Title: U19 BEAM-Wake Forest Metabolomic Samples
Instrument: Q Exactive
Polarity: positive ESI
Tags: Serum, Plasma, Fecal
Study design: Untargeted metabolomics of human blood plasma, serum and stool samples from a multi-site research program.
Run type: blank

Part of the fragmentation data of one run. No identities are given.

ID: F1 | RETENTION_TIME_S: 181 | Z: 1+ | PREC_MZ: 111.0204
m/z,intensity
56.965,2
60.045,2
70.065,3
72.937,2
77.999,14
78.999,5
79.018,3
87.004,46
88.004,100
89.002,47
96.009,3
97.010,33
98.007,13
105.003,3

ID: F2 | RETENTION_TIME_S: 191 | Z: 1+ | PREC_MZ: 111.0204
m/z,intensity
56.965,2
70.065,4
72.937,2
77.999,11
78.999,5
79.018,3
79.997,3
87.004,44
88.004,100
89.002,47
96.009,3
97.010,36
98.007,17
98.961,2

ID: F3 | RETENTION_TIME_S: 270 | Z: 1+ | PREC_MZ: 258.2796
m/z,intensity
59.031,4
72.081,4
90.091,4
95.086,5
109.092,4
193.925,5
201.932,4
207.876,10
223.839,4
235.872,5
258.279,100

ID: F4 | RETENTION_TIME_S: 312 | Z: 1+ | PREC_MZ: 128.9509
m/z,intensity
68.994,1
72.937,1
77.001,2
77.999,30
82.065,1
84.045,4
84.081,5
85.007,3
86.007,8
87.004,100
96.009,7
111.969,5
112.967,4
113.964,52

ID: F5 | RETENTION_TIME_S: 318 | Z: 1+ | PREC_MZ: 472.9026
m/z,intensity
55.068,3
64.978,100
72.944,3
76.993,3
80.111,4
90.977,11
92.094,3
116.101,4
200.953,62
307.240,4
361.793,4
369.856,4
413.881,4
438.071,4

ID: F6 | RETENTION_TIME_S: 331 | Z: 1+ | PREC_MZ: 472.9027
m/z,intensity
53.030,3
64.978,100
71.022,3
74.097,12
79.983,3
80.082,3
90.977,18
135.003,4
157.065,3
200.864,4
200.953,62
390.931,4
405.145,4
409.133,4

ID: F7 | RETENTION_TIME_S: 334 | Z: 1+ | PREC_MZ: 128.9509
m/z,intensity
77.001,2
77.999,26
84.045,3
84.081,4
85.007,2
86.006,7
87.004,100
96.009,7
98.014,1
111.969,4
112.967,3
113.964,50

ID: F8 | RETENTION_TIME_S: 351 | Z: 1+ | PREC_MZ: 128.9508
m/z,intensity
70.065,1
72.937,1
77.001,2
77.999,24
84.045,4
84.081,5
85.007,1
86.006,8
87.004,100
96.009,7
111.969,4
112.967,5
113.964,48

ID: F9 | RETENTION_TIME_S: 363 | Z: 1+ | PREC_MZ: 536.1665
m/z,intensity
73.047,25
91.058,15
128.954,18
149.045,27
167.055,37
191.830,7
253.848,7
281.052,27
282.051,8
299.062,100
300.063,14
341.191,8
403.750,9
481.850,8

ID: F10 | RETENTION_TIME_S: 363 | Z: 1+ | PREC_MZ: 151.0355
m/z,intensity
78.999,9
87.004,7
88.004,100
89.002,12
97.010,33
100.014,18
100.024,8
110.009,6
111.020,6
113.964,5
115.964,25
128.020,17
133.975,15
138.981,11

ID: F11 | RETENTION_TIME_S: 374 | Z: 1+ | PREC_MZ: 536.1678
m/z,intensity
73.047,17
91.057,18
91.889,7
149.045,32
167.056,29
221.084,9
239.096,9
281.051,26
283.031,9
299.062,100
300.062,22
301.060,9
344.977,11
416.037,6

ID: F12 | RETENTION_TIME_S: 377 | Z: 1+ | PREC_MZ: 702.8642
m/z,intensity
90.977,54
92.070,4
98.963,5
107.963,4
158.964,57
171.893,4
195.833,4
226.952,100
227.955,6
347.807,5
362.926,7
364.174,5
474.158,5
484.561,5

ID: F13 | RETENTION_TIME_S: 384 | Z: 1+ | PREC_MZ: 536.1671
m/z,intensity
73.047,16
91.057,21
149.045,33
167.056,36
221.085,6
239.096,8
281.051,24
282.052,8
299.062,100
300.062,26
301.058,7
344.977,13
359.029,7
415.037,6

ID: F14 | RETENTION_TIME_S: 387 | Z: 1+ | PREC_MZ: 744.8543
m/z,intensity
64.978,66
90.977,8
91.888,8
91.891,10
115.009,7
128.161,7
164.871,7
184.074,19
187.802,6
200.953,100
202.957,8
319.284,8
333.891,7
336.927,24

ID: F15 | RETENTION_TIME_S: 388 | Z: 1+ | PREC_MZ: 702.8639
m/z,intensity
90.977,36
91.889,3
100.951,3
158.964,44
164.897,3
202.924,3
202.980,4
226.952,100
362.926,14
400.415,4
620.307,4
637.937,4
646.957,3
696.932,4

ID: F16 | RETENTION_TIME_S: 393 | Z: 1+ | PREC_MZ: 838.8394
m/z,intensity
75.876,6
90.977,45
158.964,44
184.074,21
213.852,6
226.952,100
430.911,8
494.754,6
514.458,6
526.946,7
561.106,6
577.111,6
642.658,8
689.098,7

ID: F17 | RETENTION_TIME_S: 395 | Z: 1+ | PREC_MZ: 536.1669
m/z,intensity
73.047,14
91.057,16
149.045,31
167.056,30
221.084,5
225.043,5
239.095,8
281.051,27
299.062,100
300.062,24
301.059,6
344.976,10
359.028,7
415.036,7

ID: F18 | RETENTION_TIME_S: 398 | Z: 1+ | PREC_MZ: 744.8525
m/z,intensity
64.978,65
91.889,14
143.097,6
158.964,8
184.074,19
200.953,100
226.951,9
235.277,7
277.182,6
336.927,26
395.055,8
440.467,8
541.066,7
549.711,7

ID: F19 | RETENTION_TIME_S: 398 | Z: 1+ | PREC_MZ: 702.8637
m/z,intensity
90.977,46
91.889,8
104.975,2
133.021,2
155.129,3
158.964,59
226.952,100
228.956,3
294.939,3
362.927,10
619.059,3

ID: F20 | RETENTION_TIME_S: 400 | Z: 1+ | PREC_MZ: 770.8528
m/z,intensity
63.051,5
87.115,4
90.977,67
158.964,52
184.074,20
226.952,100
260.000,6
340.409,5
362.927,18
456.970,5
457.924,5
504.617,6
570.468,6
626.778,6

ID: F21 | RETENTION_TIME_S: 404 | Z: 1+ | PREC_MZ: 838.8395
m/z,intensity
86.097,7
90.977,36
158.964,41
184.074,20
226.952,100
268.083,6
358.104,5
362.926,14
397.336,5
430.914,6
432.882,5
640.585,7
697.506,5
707.617,5

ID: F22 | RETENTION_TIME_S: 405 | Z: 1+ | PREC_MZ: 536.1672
m/z,intensity
73.047,14
91.057,17
149.045,29
167.056,38
221.084,8
239.095,7
281.051,29
282.051,8
283.032,6
299.062,100
300.062,26
301.060,9
344.977,10
415.037,8

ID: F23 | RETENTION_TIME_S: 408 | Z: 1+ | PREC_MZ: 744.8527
m/z,intensity
64.978,55
91.888,5
112.949,4
137.901,4
184.074,11
200.953,100
204.235,4
237.241,4
238.045,5
266.839,5
290.698,5
336.927,20
338.221,5
661.084,5

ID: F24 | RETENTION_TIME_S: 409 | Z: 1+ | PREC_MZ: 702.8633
m/z,intensity
90.977,54
91.888,6
91.890,5
158.964,69
226.952,100
271.782,4
294.939,7
362.927,13
396.093,3
430.914,3
549.401,4
597.292,4
650.698,3
701.173,3

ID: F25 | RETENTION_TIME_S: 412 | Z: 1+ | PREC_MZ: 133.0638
m/z,intensity
65.027,4
79.997,4
86.097,5
88.004,7
89.002,100
90.001,15
91.001,3
93.045,4
98.007,35
99.006,4
101.012,4
117.960,23
119.958,4
133.064,24

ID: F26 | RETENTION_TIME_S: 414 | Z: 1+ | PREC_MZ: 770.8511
m/z,intensity
90.977,43
91.890,13
158.964,46
184.074,15
206.205,4
217.992,4
226.952,100
282.035,4
362.926,7
404.654,4
433.250,4
483.525,5
503.023,4
740.807,4

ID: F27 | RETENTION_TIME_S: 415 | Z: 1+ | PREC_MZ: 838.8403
m/z,intensity
86.097,6
90.977,42
158.964,53
184.074,26
226.952,100
248.797,5
362.927,11
407.492,5
430.915,8
511.528,6
556.258,6
591.475,6
636.350,6
704.918,6

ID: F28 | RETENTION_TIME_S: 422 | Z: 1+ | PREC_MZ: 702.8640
m/z,intensity
90.977,53
158.964,62
219.126,2
226.952,100
227.956,4
294.940,4
338.775,2
362.927,7
365.401,2
405.861,2
430.914,3
448.496,2
498.170,2
553.076,2

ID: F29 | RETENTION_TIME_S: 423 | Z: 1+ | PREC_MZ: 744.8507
m/z,intensity
64.978,50
90.977,9
91.036,5
91.889,5
158.965,5
184.074,8
200.953,100
213.872,5
289.701,5
321.231,5
336.927,31
343.837,5
404.915,6
410.448,5

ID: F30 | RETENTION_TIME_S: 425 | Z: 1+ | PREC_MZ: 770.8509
m/z,intensity
90.977,42
91.890,4
158.964,51
184.074,14
201.969,4
226.952,100
293.191,4
294.938,4
362.927,14
450.979,5
523.654,4
612.341,5
695.956,4
735.711,4

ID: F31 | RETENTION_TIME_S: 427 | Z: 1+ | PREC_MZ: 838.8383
m/z,intensity
51.010,3
87.963,4
90.977,34
91.996,5
103.130,4
117.062,5
158.964,55
184.074,14
186.192,4
226.951,100
284.867,5
362.926,17
430.914,5

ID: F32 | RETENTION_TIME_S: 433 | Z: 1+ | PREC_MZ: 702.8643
m/z,intensity
77.027,3
90.977,58
93.983,3
104.038,3
158.964,62
226.952,100
282.697,3
286.195,3
294.939,4
307.677,3
322.005,3
362.927,17
471.335,3
477.126,4

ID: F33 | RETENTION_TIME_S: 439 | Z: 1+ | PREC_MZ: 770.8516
m/z,intensity
56.935,5
90.977,52
91.890,9
99.010,5
123.852,6
128.062,6
139.991,6
158.964,73
226.952,100
341.370,6
362.928,15
644.987,7
717.806,7

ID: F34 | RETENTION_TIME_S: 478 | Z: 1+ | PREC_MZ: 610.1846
m/z,intensity
73.047,80
91.057,91
149.045,26
167.056,28
221.085,33
239.095,51
240.095,10
281.052,13
285.010,69
286.010,13
299.062,49
300.063,10
355.070,100
356.070,35

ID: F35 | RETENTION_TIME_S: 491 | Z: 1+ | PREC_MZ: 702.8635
m/z,intensity
90.977,51
91.888,5
91.890,6
130.912,4
158.964,58
193.907,5
197.179,4
226.952,100
227.955,5
247.766,5
330.192,5
362.927,15
427.439,4
465.804,4

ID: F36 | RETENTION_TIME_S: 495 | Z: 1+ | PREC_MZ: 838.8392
m/z,intensity
90.977,46
158.964,57
159.967,1
226.952,100
227.955,4
294.940,3
362.927,13
430.914,7

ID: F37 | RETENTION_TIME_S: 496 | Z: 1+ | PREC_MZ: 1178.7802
m/z,intensity
90.977,34
91.890,10
158.964,48
178.191,2
226.178,3
226.952,100
258.061,3
286.134,3
312.279,2
313.734,3
362.927,12
457.396,3
502.776,3
556.682,3

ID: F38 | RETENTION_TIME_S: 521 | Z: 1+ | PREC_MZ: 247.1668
m/z,intensity
55.935,6
82.027,4
84.960,3
124.087,100
125.091,9
128.951,7
176.972,8
177.967,17
183.933,6
206.918,7
206.949,7
223.920,10
224.928,22
225.915,21
